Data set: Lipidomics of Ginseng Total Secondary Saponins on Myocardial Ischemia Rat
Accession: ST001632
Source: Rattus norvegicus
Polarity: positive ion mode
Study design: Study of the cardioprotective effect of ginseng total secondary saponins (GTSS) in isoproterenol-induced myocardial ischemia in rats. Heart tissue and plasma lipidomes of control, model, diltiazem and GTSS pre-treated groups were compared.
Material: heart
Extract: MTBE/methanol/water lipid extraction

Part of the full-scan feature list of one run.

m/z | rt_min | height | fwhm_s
654.331 | 10.01 | 3.1e4 | 5
439.133 | 10.01 | 2.0e4 | 6
552.402 | 10.01 | 1.2e4 | 6
510.355 | 10.11 | 1.0e4 | 7
696.537 | 10.16 | 8.6e3 | 10
679.511 | 10.22 | 3.5e4 | 28
792.595 | 10.22 | 2.3e4 | 22
809.622 | 10.22 | 1.0e4 | 11
470.420 | 10.27 | 8.2e3 | 10
927.661 | 10.39 | 2.0e4 | 7
603.269 | 10.39 | 7.4e3 | 8
814.577 | 10.42 | 7.8e4 | 9
701.493 | 10.42 | 6.0e4 | 11
733.453 | 10.48 | 9.9e3 | 3
717.457 | 10.56 | 2.6e5 | 4
403.232 | 10.56 | 6.5e4 | 16
738.387 | 10.56 | 5.4e4 | 5
489.295 | 10.56 | 3.2e4 | 6
420.259 | 10.56 | 7.9e3 | 5
467.313 | 10.58 | 2.9e4 | 5
425.215 | 10.64 | 2.9e4 | 26
554.176 | 10.66 | 1.8e4 | 5
484.436 | 10.68 | 7.5e3 | 9
413.266 | 10.69 | 1.1e4 | 15
603.269 | 10.69 | 6.0e3 | 7
510.452 | 10.74 | 1.3e4 | 6
942.546 | 10.76 | 6.5e4 | 17
925.520 | 10.76 | 3.9e4 | 16
442.389 | 10.77 | 3.0e4 | 4
559.417 | 10.77 | 8.2e3 | 7
545.402 | 10.79 | 1.1e4 | 8
947.502 | 10.81 | 1.5e4 | 10
442.389 | 10.84 | 5.5e4 | 6
447.344 | 10.85 | 3.8e4 | 12
463.318 | 10.85 | 1.0e4 | 8
498.452 | 10.92 | 8.1e3 | 11
814.577 | 10.95 | 6.1e4 | 6
701.493 | 10.95 | 5.3e4 | 17
927.661 | 10.95 | 1.6e4 | 10
477.394 | 10.95 | 9.6e3 | 8
809.621 | 10.95 | 8.7e3 | 9
793.598 | 10.97 | 7.0e3 | 14
517.386 | 10.98 | 6.9e3 | 8
803.542 | 11.01 | 4.7e5 | 7
413.266 | 11.01 | 2.2e5 | 8
798.587 | 11.01 | 1.2e5 | 6
454.293 | 11.01 | 8.3e4 | 8
429.240 | 11.01 | 7.5e4 | 7
819.517 | 11.01 | 3.3e4 | 6
436.342 | 11.01 | 1.2e4 | 6
401.771 | 11.01 | 9.6e3 | 5
495.405 | 11.03 | 8.5e3 | 8
1063.480 | 11.03 | 6.4e3 | 8
816.494 | 11.04 | 5.8e3 | 16
675.676 | 11.06 | 8.9e4 | 4
927.536 | 11.17 | 6.9e3 | 4
455.296 | 11.19 | 1.2e4 | 5
863.483 | 11.19 | 8.7e3 | 6
463.378 | 11.20 | 8.9e4 | 5
403.233 | 11.20 | 5.6e4 | 9
880.510 | 11.20 | 1.5e4 | 8
512.467 | 11.25 | 2.3e4 | 8
930.525 | 11.25 | 1.9e4 | 8
942.546 | 11.26 | 1.5e5 | 7
925.520 | 11.26 | 6.4e4 | 7
701.493 | 11.26 | 4.6e4 | 16
835.521 | 11.26 | 2.3e4 | 3
947.501 | 11.26 | 1.7e4 | 5
815.491 | 11.26 | 6.5e3 | 5
793.598 | 11.31 | 8.2e3 | 11
814.577 | 11.33 | 6.6e4 | 16
473.318 | 11.34 | 4.3e4 | 4
909.462 | 11.36 | 1.7e4 | 23
882.525 | 11.37 | 5.5e5 | 15
476.329 | 11.37 | 5.2e4 | 5
888.484 | 11.37 | 4.6e4 | 15
867.504 | 11.37 | 4.1e4 | 17
865.498 | 11.39 | 3.4e5 | 20
519.360 | 11.39 | 2.6e4 | 5
883.491 | 11.39 | 1.3e4 | 12
866.466 | 11.40 | 1.1e4 | 11
628.194 | 11.42 | 3.1e4 | 4
792.595 | 11.43 | 4.9e4 | 20
809.622 | 11.43 | 2.5e4 | 14
696.537 | 11.45 | 1.9e4 | 12
910.466 | 11.45 | 1.0e4 | 11
679.511 | 11.47 | 6.1e4 | 24
882.488 | 11.47 | 1.5e4 | 21
441.262 | 11.47 | 1.2e4 | 16
432.749 | 11.47 | 7.5e3 | 6
836.543 | 11.48 | 2.2e4 | 5
657.566 | 11.50 | 2.8e4 | 4
679.548 | 11.50 | 1.9e4 | 5
419.316 | 11.51 | 1.6e4 | 8
801.552 | 11.54 | 8.2e4 | 5
868.509 | 11.60 | 2.1e4 | 13
788.543 | 11.62 | 2.8e4 | 6
927.661 | 11.65 | 1.8e4 | 14
702.497 | 11.65 | 1.5e4 | 4
878.569 | 11.70 | 4.8e5 | 5
675.543 | 11.70 | 2.1e5 | 4
828.553 | 11.70 | 2.7e4 | 8
865.499 | 11.71 | 3.8e5 | 5
599.503 | 11.71 | 5.0e4 | 10
900.552 | 11.71 | 4.3e4 | 6
722.531 | 11.71 | 3.4e4 | 5
887.481 | 11.73 | 4.2e5 | 5
429.373 | 11.73 | 2.2e5 | 5
469.365 | 11.73 | 1.4e5 | 5
915.741 | 11.73 | 8.7e4 | 4
867.517 | 11.73 | 5.4e4 | 5
786.506 | 11.73 | 5.0e4 | 5
804.553 | 11.74 | 3.9e5 | 9
778.538 | 11.74 | 3.6e5 | 5
814.577 | 11.74 | 8.3e4 | 9
754.537 | 11.74 | 8.0e4 | 6
826.535 | 11.74 | 7.1e4 | 7
889.499 | 11.74 | 5.0e4 | 5
728.521 | 11.74 | 3.1e4 | 7
800.580 | 11.74 | 3.1e4 | 5
701.558 | 11.76 | 2.1e6 | 4
780.553 | 11.76 | 5.9e5 | 5
723.540 | 11.76 | 1.3e5 | 5
884.543 | 11.76 | 4.5e4 | 5
876.551 | 11.80 | 1.1e5 | 3
854.568 | 11.82 | 1.2e6 | 5
896.540 | 11.82 | 1.5e5 | 4
431.352 | 11.82 | 7.6e4 | 3
879.514 | 11.82 | 7.3e4 | 5
788.543 | 11.83 | 8.3e4 | 5
830.568 | 11.88 | 2.0e6 | 5
754.538 | 11.88 | 2.1e5 | 5
852.550 | 11.88 | 8.1e4 | 5
415.284 | 11.88 | 5.4e4 | 5
876.559 | 11.89 | 1.5e5 | 5
762.507 | 11.89 | 4.9e4 | 5
812.522 | 11.91 | 2.8e4 | 4
730.538 | 11.92 | 1.6e5 | 5
689.558 | 11.92 | 6.8e4 | 5
780.553 | 11.95 | 6.0e5 | 5
792.552 | 11.95 | 4.3e4 | 4
788.521 | 11.97 | 5.7e5 | 5
902.575 | 11.97 | 1.4e5 | 5
756.553 | 11.99 | 4.9e5 | 5
878.575 | 12.00 | 1.0e5 | 5
806.568 | 12.02 | 4.9e6 | 5
403.284 | 12.02 | 1.4e5 | 5
809.578 | 12.02 | 1.1e5 | 5
828.550 | 12.02 | 1.1e5 | 5
782.568 | 12.06 | 4.8e6 | 4
768.553 | 12.06 | 2.6e5 | 4
764.543 | 12.06 | 1.3e5 | 4
804.551 | 12.06 | 1.2e5 | 4
807.617 | 12.06 | 2.2e4 | 8
744.553 | 12.10 | 9.6e4 | 5
806.428 | 12.10 | 2.6e4 | 6
806.503 | 12.12 | 2.5e4 | 8
783.625 | 12.12 | 2.1e4 | 9
807.572 | 12.13 | 2.1e6 | 6
403.284 | 12.13 | 1.3e5 | 7
828.551 | 12.13 | 8.9e4 | 5
928.591 | 12.13 | 5.2e4 | 4
703.574 | 12.15 | 2.8e6 | 5
740.522 | 12.15 | 5.4e5 | 4
706.537 | 12.18 | 2.6e5 | 4
836.542 | 12.18 | 1.4e5 | 4
832.584 | 12.19 | 9.3e5 | 5
729.590 | 12.19 | 2.6e5 | 4
904.591 | 12.21 | 3.4e5 | 5
764.522 | 12.22 | 5.7e5 | 5
732.553 | 12.22 | 3.4e5 | 4
782.568 | 12.25 | 8.1e6 | 5
783.610 | 12.25 | 4.7e4 | 4
790.537 | 12.30 | 1.6e5 | 7
758.568 | 12.31 | 4.9e6 | 5
808.584 | 12.33 | 1.3e6 | 9
784.584 | 12.37 | 4.1e6 | 6
740.521 | 12.37 | 4.0e5 | 5
716.522 | 12.42 | 5.3e5 | 5
766.537 | 12.42 | 4.0e5 | 5
796.584 | 12.43 | 8.0e5 | 4
746.569 | 12.43 | 1.5e5 | 4
742.537 | 12.45 | 5.6e5 | 6
768.589 | 12.46 | 3.8e5 | 6
834.599 | 12.48 | 5.3e6 | 5
417.300 | 12.48 | 1.3e5 | 5
772.584 | 12.49 | 4.6e5 | 4
794.605 | 12.51 | 1.7e5 | 4
744.589 | 12.51 | 9.4e4 | 4
734.568 | 12.54 | 3.6e6 | 4
731.605 | 12.54 | 7.5e5 | 4
760.584 | 12.57 | 2.6e6 | 5
792.553 | 12.57 | 6.9e5 | 8
836.616 | 12.57 | 3.4e5 | 5
810.599 | 12.63 | 6.7e6 | 7
405.300 | 12.63 | 2.0e5 | 8
786.599 | 12.67 | 9.4e6 | 6
786.645 | 12.73 | 5.0e4 | 5
768.553 | 12.75 | 2.0e6 | 5
634.540 | 12.75 | 5.1e5 | 4
